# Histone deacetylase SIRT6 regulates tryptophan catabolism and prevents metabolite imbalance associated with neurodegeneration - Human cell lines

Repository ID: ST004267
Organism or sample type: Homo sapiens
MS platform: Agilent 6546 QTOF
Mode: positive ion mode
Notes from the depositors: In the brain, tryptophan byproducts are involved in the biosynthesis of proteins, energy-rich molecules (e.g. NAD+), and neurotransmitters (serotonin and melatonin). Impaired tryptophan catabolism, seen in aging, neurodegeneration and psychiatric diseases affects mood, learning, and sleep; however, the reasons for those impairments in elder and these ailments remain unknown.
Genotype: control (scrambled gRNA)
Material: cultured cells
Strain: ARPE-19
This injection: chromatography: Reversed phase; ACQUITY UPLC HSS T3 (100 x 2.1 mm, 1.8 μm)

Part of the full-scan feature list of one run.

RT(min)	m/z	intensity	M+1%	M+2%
4.90	155.031	5.0e4	-	-
4.94	254.136	8.5e4	14	-
4.96	199.094	6.7e4	10	-
4.96	364.116	1.7e4	-	-
4.99	151.035	2.5e4	-	-
5.01	608.255	4.7e4	33	9
5.07	140.143	6.3e4	10	-
5.07	125.986	2.4e4	-	-
5.07	366.165	1.7e4	25	-
5.11	186.058	7.1e4	12	7
5.13	172.956	2.9e4	-	-
5.15	146.117	5.5e4	-	-
5.15	57.070	2.9e4	-	-
5.17	312.132	2.6e4	55	-
5.17	153.052	2.4e4	-	-
5.19	141.958	2.4e4	-	-
5.19	304.150	2.1e4	-	-
5.21	102.091	4.6e4	-	-
5.21	124.073	4.5e4	-	-
5.21	122.096	4.4e4	-	-
5.24	239.148	1.0e5	12	-
5.24	256.175	4.2e4	-	-
5.24	277.104	3.8e4	-	-
5.26	201.109	2.2e4	-	-
5.30	307.115	5.2e4	17	32
5.30	491.298	4.4e4	22	-
5.30	228.189	3.1e4	-	-
5.30	286.248	2.2e4	-	-
5.30	348.248	2.1e4	25	-
5.30	316.259	1.8e4	23	-
5.30	344.254	1.6e4	-	-
5.32	163.013	1.1e5	4	-
5.32	141.031	2.9e4	-	-
5.32	115.075	2.5e4	-	-
5.34	606.919	1.1e5	-	-
5.34	135.101	9.6e4	7	-
5.34	203.139	4.1e4	12	-
5.34	383.251	2.9e4	-	-
5.36	297.089	1.6e4	22	-
5.38	578.923	2.5e4	-	-
5.40	229.154	7.6e4	12	-
5.42	247.128	4.7e4	14	-
5.44	320.123	2.1e4	25	-
5.47	126.022	2.1e4	-	-
5.49	257.247	3.7e4	-	-
5.51	208.046	2.3e4	-	-
5.53	82.026	2.1e4	-	-
5.55	301.975	1.8e4	-	-
5.57	163.034	2.0e4	-	-
5.59	61.039	5.5e4	-	-
5.59	318.165	1.6e4	-	-
5.63	169.047	4.6e4	10	-
5.63	129.054	2.3e4	-	-
5.65	146.117	1.2e5	8	-
5.67	280.960	2.4e4	-	-
5.70	127.039	4.9e4	-	-
5.72	182.985	3.1e4	-	-
5.72	102.091	3.0e4	-	-
5.72	244.154	2.1e4	-	-
5.74	275.110	8.8e4	13	-
5.74	73.532	5.9e4	-	-
5.78	276.180	1.1e5	17	-
5.80	183.099	1.3e5	11	-
5.80	202.086	7.6e4	13	-
5.80	304.150	5.5e4	-	-
5.80	143.106	3.7e4	10	-
5.80	213.073	1.7e4	-	-
5.82	607.921	2.1e4	-	-
5.84	130.159	1.1e5	8	-
5.84	203.139	3.6e4	-	-
5.86	243.170	4.1e4	12	-
5.86	90.507	2.8e4	-	-
5.88	253.118	8.7e4	15	-
5.90	136.062	3.6e4	-	-
5.92	118.094	3.6e4	10	-
5.92	231.120	1.7e4	-	-
5.95	313.121	4.3e4	18	-
5.99	119.089	5.8e4	-	-
5.99	200.035	3.1e4	-	-
5.99	178.053	2.3e4	-	-
5.99	150.058	1.6e4	-	-
6.01	494.666	4.3e4	48	-
6.01	505.657	3.1e4	50	-
6.01	283.126	1.9e4	-	-
6.01	988.325	1.7e4	48	-
6.03	133.076	3.9e4	10	-
6.03	239.236	3.1e4	-	-
6.05	483.207	3.1e4	25	-
6.07	280.129	5.0e4	13	-
6.07	60.044	3.5e4	-	-
6.07	321.987	3.2e4	14	-
6.07	401.250	2.6e4	23	-
6.07	229.154	1.9e4	18	-
6.07	472.156	1.8e4	28	-
6.09	217.154	2.9e4	-	-
6.09	450.105	2.5e4	27	-
6.09	168.174	1.6e4	-	-
6.11	173.078	2.0e4	-	-
6.13	345.144	8.3e4	20	-
6.13	559.187	3.9e4	57	-
6.15	570.179	3.4e4	59	-
6.18	357.087	1.0e5	24	-
6.18	301.474	6.7e4	-	-
6.18	598.722	5.1e4	-	-
6.18	598.923	4.5e4	-	-
6.18	102.091	3.8e4	-	-
6.18	499.270	3.8e4	-	-
6.18	598.522	3.4e4	-	-
6.18	118.094	3.3e4	-	-
6.18	499.102	3.1e4	50	-
6.18	599.124	2.8e4	-	-
6.18	379.069	2.7e4	-	-
6.18	285.278	2.4e4	27	-
6.18	498.936	2.3e4	67	-
6.18	276.180	1.9e4	-	-
6.18	748.151	1.7e4	62	-
6.20	294.144	1.2e5	17	-
6.20	263.142	8.8e4	13	-
6.20	61.007	2.5e4	-	-
6.20	200.128	2.1e4	-	-
6.20	316.126	1.6e4	-	-
6.22	201.109	1.9e4	-	-
6.24	550.487	3.4e4	-	-
6.24	301.170	3.2e4	37	-
6.24	223.414	3.1e4	34	-
6.24	550.286	2.8e4	-	-
6.24	550.687	2.8e4	-	-
6.24	334.617	2.1e4	-	-
6.24	688.107	1.6e4	-	-
6.26	81.520	9.3e4	-	-
6.26	158.003	5.5e4	-	-
6.28	234.079	1.0e5	12	6
6.28	89.507	8.9e4	-	-
6.28	291.145	7.8e4	14	-
6.28	334.139	2.1e4	-	-
6.28	422.726	2.1e4	51	-
6.28	422.977	1.9e4	-	-
6.30	245.089	2.8e4	-	-
6.32	144.174	5.5e4	8	-
6.32	153.052	3.3e4	-	-
6.32	257.016	2.3e4	-	-
6.32	215.031	2.1e4	-	-
6.32	317.147	2.0e4	-	-
6.34	140.068	1.1e5	8	-
6.34	615.123	4.4e4	-	-
6.34	113.059	4.0e4	-	-
6.34	615.324	3.5e4	-	-
6.34	614.923	2.8e4	-	-
6.34	615.526	2.6e4	-	-
6.34	525.068	2.0e4	-	-
6.34	768.652	1.8e4	-	-
6.36	638.946	5.4e4	-	-
6.36	532.456	5.1e4	59	-
6.36	638.546	4.8e4	-	-
6.36	639.147	3.7e4	-	-
6.36	532.289	3.2e4	138	-
6.36	524.867	3.1e4	-	-
6.36	655.833	2.4e4	-	-
6.36	655.583	2.1e4	84	-
6.36	524.668	1.9e4	-	-
6.38	178.134	1.4e5	10	-
6.38	638.746	6.6e4	-	-
6.38	447.988	6.2e4	49	-
6.38	448.239	6.0e4	-	-
6.38	243.183	3.8e4	-	-
6.38	596.982	3.6e4	101	-
6.38	388.168	2.8e4	-	-
6.38	225.109	2.7e4	-	-
6.38	798.180	2.5e4	-	-
6.38	798.430	2.2e4	-	-
6.38	639.347	2.0e4	-	-
6.41	708.358	7.8e4	45	-
6.41	566.888	7.8e4	-	-
6.41	567.088	6.4e4	-	-
6.41	675.528	6.0e4	-	-
6.41	182.079	5.8e4	-	-
6.41	708.107	5.5e4	126	-
6.41	244.154	5.3e4	-	-
6.41	566.687	5.3e4	-	-
6.41	675.361	4.9e4	95	-
6.41	567.289	4.5e4	-	-
6.41	215.089	3.2e4	-	-
6.41	585.286	3.2e4	34	-
6.41	775.328	2.9e4	35	-
6.41	579.168	2.7e4	-	-
6.41	579.026	2.7e4	-	-
6.41	590.510	2.4e4	-	-
6.41	590.711	2.4e4	-	-
6.43	601.333	1.0e5	31	10
6.43	267.133	1.0e5	-	-
6.43	258.110	3.9e4	12	-
6.43	943.806	3.0e4	134	-
6.43	810.431	2.7e4	-	-
6.43	675.862	2.6e4	-	-
6.43	810.230	2.5e4	-	-
6.43	579.313	2.4e4	-	-
6.43	675.193	2.2e4	-	-
6.43	986.310	2.2e4	50	-
6.43	810.632	2.1e4	-	-
6.43	419.189	2.1e4	-	-
6.43	810.031	1.8e4	-	-
6.43	630.843	1.7e4	-	-
6.43	590.309	1.6e4	-	-
6.45	130.065	8.4e4	-	-
6.45	443.195	8.3e4	22	-
6.45	441.212	5.3e4	-	-
6.45	765.003	3.8e4	31	-
6.45	157.076	3.3e4	-	-
6.45	969.092	3.1e4	53	-
6.45	364.186	3.0e4	-	-
6.45	346.154	2.0e4	-	-
6.45	173.071	1.6e4	-	-
6.47	712.092	1.4e5	26	8
6.47	132.081	1.0e5	13	-
6.47	146.060	8.4e4	12	-
6.47	160.096	6.8e4	-	-
6.47	364.222	5.7e4	-	-
6.47	144.081	4.0e4	-	-
6.47	253.152	3.9e4	-	-
6.47	667.195	3.5e4	37	33
6.47	221.092	3.4e4	-	-
6.47	400.185	3.2e4	-	-
6.47	204.089	3.1e4	-	-
6.47	407.171	3.0e4	-	-
6.47	118.065	2.4e4	-	-
6.47	160.075	2.4e4	-	-
6.47	632.249	2.3e4	76	-
6.47	205.373	2.1e4	-	-
6.47	143.073	2.0e4	-	-
6.47	170.060	1.9e4	-	-
6.47	457.241	1.8e4	-	-
6.47	205.392	1.8e4	-	-
6.47	734.073	1.8e4	-	-
6.47	841.324	1.8e4	50	-
6.47	237.086	1.6e4	-	-
6.47	514.202	1.6e4	-	-
6.47	203.081	1.6e4	-	-
6.47	390.186	1.6e4	-	-
6.49	217.154	5.2e4	-	-
6.49	182.115	3.9e4	-	-
6.49	189.083	3.9e4	-	-
6.49	160.133	3.6e4	-	-
6.49	934.380	2.6e4	-	-
6.49	345.151	1.9e4	-	-
6.49	228.093	1.6e4	-	-
6.51	679.221	1.0e5	34	-
6.51	698.386	2.9e4	45	-
6.51	344.253	2.7e4	-	-
6.53	115.087	1.1e5	-	-
6.53	197.128	8.3e4	16	-
6.53	475.132	6.7e4	27	-
6.53	96.081	6.5e4	-	-
6.53	424.211	6.1e4	20	-
6.53	327.100	5.8e4	-	-
6.53	246.149	5.8e4	-	-
6.53	227.387	5.1e4	-	-
6.53	362.144	4.7e4	-	-
6.53	701.203	4.7e4	39	-
6.53	901.108	4.4e4	153	-
6.53	283.126	4.3e4	-	-
6.53	265.035	3.7e4	-	-
6.53	311.127	3.3e4	-	-
6.53	287.154	2.9e4	-	-
6.53	227.402	2.7e4	-	-
6.53	756.055	2.6e4	-	-
6.53	676.334	2.5e4	49	-
6.53	705.862	2.4e4	46	-
6.53	97.065	2.4e4	-	-
6.53	676.084	2.3e4	98	-
6.53	878.087	2.0e4	-	-
6.53	705.610	2.0e4	91	-
6.53	940.812	1.9e4	-	-
6.53	352.189	1.9e4	-	-
6.53	69.070	1.8e4	-	-
6.55	307.115	1.2e5	15	33
6.55	82.945	9.6e4	-	-
6.55	307.019	5.6e4	-	-
6.55	414.182	5.0e4	-	-
6.55	408.233	4.7e4	-	-
6.55	317.145	4.5e4	21	-
6.55	796.826	3.4e4	-	-
6.55	398.205	3.2e4	-	-
6.55	153.578	3.1e4	-	-
6.55	189.607	2.9e4	-	-
6.55	255.042	2.8e4	-	-
6.55	262.019	2.7e4	-	-
6.55	995.530	2.5e4	75	-
6.55	295.150	2.5e4	-	-
6.55	96.922	2.5e4	-	-
6.55	797.026	2.3e4	-	-
6.55	364.978	2.2e4	-	-
6.55	245.185	2.1e4	-	-
6.55	223.092	2.1e4	-	-
6.55	995.780	2.0e4	-	-
6.55	796.425	1.9e4	-	-
6.55	79.054	1.8e4	-	-
6.55	309.016	1.8e4	-	-
6.55	121.974	1.7e4	-	-
6.55	416.180	1.7e4	-	-
6.55	400.202	1.7e4	-	-
6.55	272.047	1.6e4	-	-
6.57	199.057	5.8e4	-	-
6.57	663.687	4.9e4	159	-
6.57	117.055	4.9e4	-	-
6.57	117.549	3.4e4	-	-
6.57	510.193	3.3e4	48	-
6.57	796.626	3.2e4	-	-
6.57	664.190	3.2e4	60	-
6.57	158.963	2.9e4	-	-
6.57	231.120	2.8e4	-	-
6.57	125.535	2.7e4	-	-
6.57	439.675	2.1e4	79	-
6.57	109.560	1.8e4	-	-
6.57	239.070	1.7e4	-	-
6.57	536.270	1.7e4	-	-
6.57	664.524	1.6e4	-	-
6.59	102.091	1.3e5	-	-
6.59	281.113	1.1e5	16	-
6.59	498.017	4.8e4	64	-
6.59	498.268	3.8e4	-	-
6.59	340.464	3.7e4	64	-
6.59	138.906	2.4e4	-	-
6.59	303.095	1.8e4	-	-
6.59	573.947	1.8e4	-	-
6.61	508.002	9.1e4	14	-
6.61	551.966	3.5e4	18	-
6.61	369.213	1.8e4	-	-
6.61	730.715	1.7e4	-	-
6.63	712.362	1.4e5	-	-
6.63	712.219	1.3e5	-	-
6.63	830.587	1.2e5	127	-
6.63	712.075	1.0e5	-	-
6.63	712.505	9.4e4	-	-
6.63	697.542	7.4e4	-	-
6.63	712.648	6.7e4	-	-
6.63	697.375	6.1e4	106	-
6.63	996.703	5.6e4	-	-
6.63	996.904	5.5e4	-	-
6.63	830.420	4.5e4	-	-
6.63	711.932	4.3e4	-	-
6.63	996.502	4.2e4	-	-
6.63	831.422	4.2e4	-	-
6.63	598.038	4.2e4	-	-
6.63	997.104	4.0e4	-	-
6.63	697.877	4.0e4	-	-
6.63	597.894	4.0e4	-	-
6.63	712.792	3.8e4	-	-
6.63	836.849	3.7e4	-	-
6.63	623.317	3.7e4	-	-
6.63	598.180	3.3e4	-	-
6.63	997.304	3.2e4	-	-
6.63	836.649	3.1e4	-	-
6.63	623.442	3.0e4	-	-
6.63	697.208	2.9e4	-	-
6.63	837.050	2.8e4	-	-
6.63	623.568	2.5e4	-	-
6.63	623.191	2.4e4	-	-
6.63	229.154	2.4e4	-	-
6.63	61.007	2.4e4	-	-
6.63	598.324	2.1e4	-	-
6.63	530.244	1.8e4	-	-
6.63	140.903	1.8e4	-	-
6.63	597.749	1.7e4	-	-
6.66	831.088	1.2e5	-	-
6.66	300.201	9.6e4	-	-
6.66	283.175	8.7e4	-	-
6.66	158.003	4.3e4	-	-
6.66	321.130	3.8e4	-	-
6.66	141.091	2.5e4	-	-
6.66	451.214	2.2e4	24	-
6.66	277.118	2.2e4	-	-
6.66	251.105	2.1e4	-	-
6.66	317.110	2.1e4	-	-
6.66	695.532	2.0e4	-	-
6.66	695.365	1.7e4	90	-
6.66	501.202	1.6e4	-	-
6.68	792.907	6.1e4	-	-
6.68	262.118	5.3e4	-	-
6.68	679.923	5.1e4	-	-
6.68	679.779	5.0e4	-	-
6.68	792.741	4.8e4	117	-
6.68	516.317	4.7e4	27	-
6.68	793.242	4.3e4	-	-
6.68	680.064	3.7e4	-	-
6.68	258.662	3.4e4	-	-
6.68	61.039	3.3e4	-	-
6.68	951.287	2.8e4	-	-
6.68	951.488	2.6e4	-	-
6.68	680.208	2.4e4	-	-
6.68	951.687	1.8e4	-	-
6.70	261.130	4.4e4	18	-
6.70	286.139	3.6e4	-	-
6.70	321.987	2.6e4	-	-
6.70	174.058	2.5e4	-	-
6.70	795.438	2.1e4	-	-
6.70	144.064	2.1e4	-	-
6.70	327.135	1.9e4	-	-
6.70	280.961	1.9e4	-	-
6.70	680.452	1.9e4	-	-
6.70	172.956	1.8e4	-	-
